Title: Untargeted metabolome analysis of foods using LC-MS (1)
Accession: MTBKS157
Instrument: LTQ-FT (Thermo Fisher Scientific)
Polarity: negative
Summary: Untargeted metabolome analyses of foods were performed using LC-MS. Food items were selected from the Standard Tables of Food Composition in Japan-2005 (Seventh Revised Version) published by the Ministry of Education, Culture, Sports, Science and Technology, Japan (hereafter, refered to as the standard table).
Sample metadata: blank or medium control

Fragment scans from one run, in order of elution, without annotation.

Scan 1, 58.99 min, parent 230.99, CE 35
dominant (above 50% of base peak): 213.17
intermediate (15-50%): 195.04
minor (below 15%): 74.98 113.16 130.91 136.87 153.18 159.04 162.91 169.11 173.25 174.14 181.07 185.05 187.01 199.27 202.89 215.30

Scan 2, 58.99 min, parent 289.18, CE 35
dominant (above 50% of base peak): 271.27
minor (below 15%): 243.14 245.18 273.34

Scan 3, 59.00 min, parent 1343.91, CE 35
dominant (above 50% of base peak): 1289.35

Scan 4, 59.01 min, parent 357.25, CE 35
dominant (above 50% of base peak): 339.20
intermediate (15-50%): 311.09 341.31
minor (below 15%): 168.90 187.10 199.10 225.22 229.38 251.18 269.17 285.46 311.99 313.14 314.09 315.39 320.99 322.26 323.50 343.10

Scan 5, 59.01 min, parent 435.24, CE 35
dominant (above 50% of base peak): 417.23 426.20
intermediate (15-50%): 277.07 287.07 292.75 305.10 360.82 371.02 389.20 390.74 399.02 400.27 434.86
minor (below 15%): 211.95 253.22 261.24 285.12 345.22 353.52 362.10 365.59 367.13 369.32 375.20 381.07 392.41 394.64 397.31

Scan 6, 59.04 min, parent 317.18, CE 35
dominant (above 50% of base peak): 299.27
minor (below 15%): 201.18 255.26 271.05 281.23 301.11

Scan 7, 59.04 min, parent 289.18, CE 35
dominant (above 50% of base peak): 271.31
minor (below 15%): 155.26 245.32 253.19 281.07

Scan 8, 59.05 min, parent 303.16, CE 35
dominant (above 50% of base peak): 285.19
minor (below 15%): 241.17 259.03 267.26 269.16

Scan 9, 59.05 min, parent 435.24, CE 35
dominant (above 50% of base peak): 399.20 417.16
intermediate (15-50%): 305.01 339.18 353.41 389.05 390.92 400.02 417.94
minor (below 15%): 130.99 211.29 235.16 263.27 276.00 282.28 319.17 321.02 321.98 329.72 347.03 349.08 371.24 390.18 391.87 394.09 397.45 407.64 416.53

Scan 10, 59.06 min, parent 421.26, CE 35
dominant (above 50% of base peak): 357.45 374.94 385.31 402.86 403.50
intermediate (15-50%): 174.88 201.14 266.80 323.31 339.13 343.51 344.98 353.50 359.15 361.08 367.21 378.30 383.44 386.21 391.22 393.25 400.00 405.39 414.10
minor (below 15%): 220.98 297.37 375.60 404.16

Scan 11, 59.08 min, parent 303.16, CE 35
dominant (above 50% of base peak): 285.28
minor (below 15%): 267.28 287.24

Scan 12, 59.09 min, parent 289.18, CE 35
dominant (above 50% of base peak): 271.18
minor (below 15%): 245.05 273.19

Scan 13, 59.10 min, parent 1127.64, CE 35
dominant (above 50% of base peak): 976.45 1091.20 1106.90 1109.02
intermediate (15-50%): 1045.61 1072.69

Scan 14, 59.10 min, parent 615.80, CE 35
dominant (above 50% of base peak): 303.87 569.28
intermediate (15-50%): 259.22 335.51 360.32 363.28 416.05 500.96 501.86 513.51 520.03 525.86 531.13 566.29 579.56 585.78 593.20 596.77 597.71 599.10
minor (below 15%): 274.61 527.58 538.11 547.94 552.03 557.25 570.06 606.37

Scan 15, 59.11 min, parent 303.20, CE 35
dominant (above 50% of base peak): 285.18
minor (below 15%): 267.19

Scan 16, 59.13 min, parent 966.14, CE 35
dominant (above 50% of base peak): 806.00 948.19
intermediate (15-50%): 625.64 848.89 865.68 905.42 935.02
minor (below 15%): 624.24 666.11 714.87 922.22

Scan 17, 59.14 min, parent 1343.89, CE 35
dominant (above 50% of base peak): 1298.54

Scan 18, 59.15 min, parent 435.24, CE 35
dominant (above 50% of base peak): 389.15 417.10
intermediate (15-50%): 142.89 283.24 338.97 343.22 353.26 371.28 373.31 391.07 391.83 397.95 400.25 414.15 416.27 417.79 418.52 434.90
minor (below 15%): 260.97 289.02 305.12 336.98 346.94 355.57 359.38 377.25 399.42 412.35

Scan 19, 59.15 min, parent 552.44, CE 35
dominant (above 50% of base peak): 221.78 456.36 505.95 514.21 533.96
intermediate (15-50%): 219.94 268.99 476.27 494.75 497.36 517.25 525.00 530.46 535.25 538.45 543.00
minor (below 15%): 300.19 337.86 391.13 446.31 451.79 455.33 459.81 477.60 488.32 491.76 508.41 531.76

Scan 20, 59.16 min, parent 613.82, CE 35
dominant (above 50% of base peak): 356.91 552.87 557.51 577.18 595.87 596.48 604.00
intermediate (15-50%): 337.24 354.35 397.02 478.99 517.82 543.12 545.88 546.97 559.23 566.29 567.01 567.83 570.28 584.87 594.63 608.39
minor (below 15%): 241.25 284.20 372.17 407.39 518.56

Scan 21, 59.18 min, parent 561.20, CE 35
dominant (above 50% of base peak): 424.93 498.97 515.29
intermediate (15-50%): 319.32 452.39 471.48 482.86 497.91 502.24 524.21 525.08 542.96 551.84
minor (below 15%): 255.14 381.37 386.08 430.92 431.62 439.40 462.89 477.36 486.06 516.70 517.35 532.86 534.03

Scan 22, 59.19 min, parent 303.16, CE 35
dominant (above 50% of base peak): 285.19
minor (below 15%): 267.26

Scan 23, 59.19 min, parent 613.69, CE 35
dominant (above 50% of base peak): 516.96 546.04 560.57 567.15 577.27 594.74
intermediate (15-50%): 340.84 369.07 422.27 545.26 559.24 568.23 569.37 575.40 584.28 589.76 614.06
minor (below 15%): 222.84 399.80 484.48 485.32 534.44 541.10 551.28 570.61 578.59 587.88 596.96

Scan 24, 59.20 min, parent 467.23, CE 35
dominant (above 50% of base peak): 372.24 421.06 431.97 449.01
intermediate (15-50%): 361.19 371.17 393.48 399.10 407.06 410.80 421.95 423.28 424.46 437.15 450.01 458.08
minor (below 15%): 184.82 307.21 328.64 329.24 337.96 351.32 358.95 365.04 387.33 439.57 453.52 458.71

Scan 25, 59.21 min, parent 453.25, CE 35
dominant (above 50% of base peak): 407.30
intermediate (15-50%): 357.00 385.23 408.86 434.58 435.22 436.08 443.68
minor (below 15%): 164.96 184.98 201.00 306.98 317.02 339.13 356.05 368.23 369.23 379.09 381.22 409.48 415.19 416.78 424.80 445.02 450.82 453.32

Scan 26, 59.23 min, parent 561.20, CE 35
dominant (above 50% of base peak): 514.84 543.02 552.01
intermediate (15-50%): 303.44 350.77 435.77 450.13 457.36 487.08 493.24 501.53 516.38 517.36 525.38 537.91 544.15 546.15
minor (below 15%): 193.03 213.82 269.23 315.21 323.29 335.31 465.47 497.50 500.39 502.94 534.55

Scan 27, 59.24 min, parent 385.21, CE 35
dominant (above 50% of base peak): 367.25
intermediate (15-50%): 164.15 340.94 349.36 350.25
minor (below 15%): 185.22 194.90 200.79 209.17 210.96 223.17 239.20 253.11 265.59 267.36 280.82 286.40 288.72 295.28 301.22 307.03 311.65 317.17 321.45 339.02 348.22 358.44 361.11

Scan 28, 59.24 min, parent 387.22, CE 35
dominant (above 50% of base peak): 341.16 351.39 369.25
minor (below 15%): 127.16 207.08 213.06 229.02 241.29 273.31 293.34 295.37 297.10 303.19 309.25 313.22 319.24 327.29 335.38 343.05 343.80 345.12 349.07 350.14 352.26 353.21 368.10 371.74 377.91

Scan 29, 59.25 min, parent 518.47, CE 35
dominant (above 50% of base peak): 482.13 499.80 509.56
intermediate (15-50%): 423.47 430.27 446.33 451.01 463.89 471.75 473.01 474.33 501.05
minor (below 15%): 202.80 219.80 258.38 271.83 319.91 327.34 364.41 440.04 455.24 458.09 462.87 476.77 479.82 480.44 483.35 511.28

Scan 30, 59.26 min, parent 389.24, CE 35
dominant (above 50% of base peak): 343.22 371.41
intermediate (15-50%): 293.13 316.97 345.14 353.29 370.61
minor (below 15%): 213.08 214.90 253.07 257.39 258.91 261.23 274.79 297.17 301.19 311.37 315.41 321.28 327.09 329.49 335.35 345.96 347.04 351.04 354.25 372.40 373.21

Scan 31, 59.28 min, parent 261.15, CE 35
dominant (above 50% of base peak): 243.12
minor (below 15%): 217.08

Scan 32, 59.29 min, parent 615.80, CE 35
dominant (above 50% of base peak): 593.24 593.87 597.63 600.20
intermediate (15-50%): 209.00 309.62 376.25 431.10 444.09 450.07 469.80 481.53 485.30 501.64 503.10 516.98 520.01 543.17 558.31 569.28 570.32 579.07 583.45 597.00 606.84
minor (below 15%): 257.48 478.99 598.35

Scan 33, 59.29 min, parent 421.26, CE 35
dominant (above 50% of base peak): 333.11 375.31 386.38 403.34
intermediate (15-50%): 193.14 219.03 275.09 325.51 326.83 347.64 357.37 358.13 377.10 385.05
minor (below 15%): 201.23 218.16 241.73 276.99 293.01 315.22 317.14 329.28 335.03 339.39 352.79 355.25 367.02 404.12

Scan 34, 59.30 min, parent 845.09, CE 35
dominant (above 50% of base peak): 749.18 798.15 800.13 806.64
intermediate (15-50%): 376.94 434.13 447.05 781.56 799.04 823.46 826.20 827.36
minor (below 15%): 757.77

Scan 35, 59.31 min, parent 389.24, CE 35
dominant (above 50% of base peak): 353.08 371.26
intermediate (15-50%): 293.00 329.20 343.12 345.14 352.01 357.23
minor (below 15%): 159.05 173.03 187.01 213.14 215.21 271.39 277.58 286.80 294.20 299.36 303.28 304.78 327.41 335.20 339.42 344.02 346.98 351.11 354.06 372.07

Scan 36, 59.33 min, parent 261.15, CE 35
dominant (above 50% of base peak): 243.13
minor (below 15%): 217.05 245.23

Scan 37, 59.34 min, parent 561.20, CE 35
dominant (above 50% of base peak): 316.63 503.48 514.99 516.74 525.20 542.82 546.67 551.82
intermediate (15-50%): 214.67 290.06 330.44 374.91 400.78 403.11 404.73 430.84 433.27 477.26 486.42 489.12 500.24 501.51 514.04 519.75 522.34 523.98 538.35 543.45

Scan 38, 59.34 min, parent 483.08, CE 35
dominant (above 50% of base peak): 423.30 437.07 438.81 447.09 464.88
intermediate (15-50%): 256.84 269.15 289.39 301.33 339.24 387.05 421.13 436.38 442.83 460.13 463.20 473.61 474.40
minor (below 15%): 193.00 293.20 304.80 337.15 349.38 397.31 402.14 441.40 461.06 465.65

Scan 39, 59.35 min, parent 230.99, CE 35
dominant (above 50% of base peak): 186.98 212.88
intermediate (15-50%): 184.95
minor (below 15%): 93.92 95.09 97.04 107.33 128.06 140.81 174.04 194.77 202.72 203.35 204.55 210.95 215.06

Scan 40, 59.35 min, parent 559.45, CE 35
dominant (above 50% of base peak): 499.11 515.04
intermediate (15-50%): 457.63 463.37 487.69 495.09 513.02 513.86 527.18 535.91 539.03 541.08 545.00 550.72
minor (below 15%): 301.03 316.26 361.07 445.21 455.37 468.21 491.14 501.25 520.85 529.32 549.03

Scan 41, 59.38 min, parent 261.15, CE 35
dominant (above 50% of base peak): 243.11
minor (below 15%): 215.08 245.18

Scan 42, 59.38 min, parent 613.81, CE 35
dominant (above 50% of base peak): 568.33 594.94 595.90
intermediate (15-50%): 183.21 352.97 454.75 499.21 525.83 536.73 545.65 567.11 588.44 604.82
minor (below 15%): 309.14 404.13 429.52 467.32 470.13 471.06 488.46 535.55 549.81 550.53 552.55 569.30 569.98 570.68 606.95

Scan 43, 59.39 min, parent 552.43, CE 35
dominant (above 50% of base peak): 456.18 506.03 507.87 509.89 514.09 515.95 517.24 534.30
intermediate (15-50%): 222.02 249.02 270.90 315.04 457.21 462.23 506.85 511.55 521.86 524.38 534.93 537.10 552.53
minor (below 15%): 262.96 454.50 477.91 489.04 490.37 510.79 530.47

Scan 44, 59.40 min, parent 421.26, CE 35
dominant (above 50% of base peak): 325.34 339.41 357.20 375.12 384.97 386.22 402.94
intermediate (15-50%): 245.34 261.04 279.38 303.37 350.86 361.06 365.33 366.25 376.82 377.42 383.09 399.61 402.03 404.77 411.91
minor (below 15%): 251.95 269.25 315.99 331.08 376.01 393.66

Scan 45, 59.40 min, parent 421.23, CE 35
dominant (above 50% of base peak): 357.23 375.32
intermediate (15-50%): 323.48 325.12 331.28 374.71 377.11 386.21
minor (below 15%): 122.94 152.96 189.15 217.09 235.13 243.25 271.23 288.70 293.06 333.01 334.22 343.53 345.17 352.84 359.16 363.45 384.83 402.32 403.47 412.90

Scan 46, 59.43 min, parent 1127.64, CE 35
dominant (above 50% of base peak): 1011.74 1039.60 1083.32 1087.88
intermediate (15-50%): 1079.48

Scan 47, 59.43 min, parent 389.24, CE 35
dominant (above 50% of base peak): 371.39
intermediate (15-50%): 289.25 293.06 343.20 345.32 353.33 365.40 373.65
minor (below 15%): 199.25 218.96 233.12 239.06 243.37 246.85 260.21 261.36 275.37 301.27 307.21 310.99 319.30 329.17 331.08 346.04 351.15 352.26 355.26 370.71

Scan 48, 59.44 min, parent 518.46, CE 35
dominant (above 50% of base peak): 472.39 473.68 482.38 501.03
intermediate (15-50%): 340.72 359.90 370.03 423.36 426.06 428.02 435.06 436.96 455.16 456.84 461.51 471.53 475.43 481.70 486.52 498.59 499.88 508.70 509.71 518.70
minor (below 15%): 194.91 355.19 445.11 496.09

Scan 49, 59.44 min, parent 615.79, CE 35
dominant (above 50% of base peak): 571.13
intermediate (15-50%): 441.37 569.23 579.88 596.70 597.84 598.84
minor (below 15%): 222.90 249.25 301.11 370.41 425.35 444.94 457.06 519.41 528.44 532.83 544.18 547.22 549.17 551.08 555.44 557.63 570.00 571.92 574.98 577.15 588.65

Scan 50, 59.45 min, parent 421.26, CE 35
dominant (above 50% of base peak): 375.08 378.47 403.12 404.13
intermediate (15-50%): 241.16 251.22 268.00 306.82 325.63 339.43 349.24 351.01 365.56 376.25 386.15 393.17 405.28
minor (below 15%): 245.35 249.27 295.41 305.31 315.12 317.35 333.10 353.71 357.18 399.60 415.28

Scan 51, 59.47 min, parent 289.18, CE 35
dominant (above 50% of base peak): 271.21
minor (below 15%): 273.21
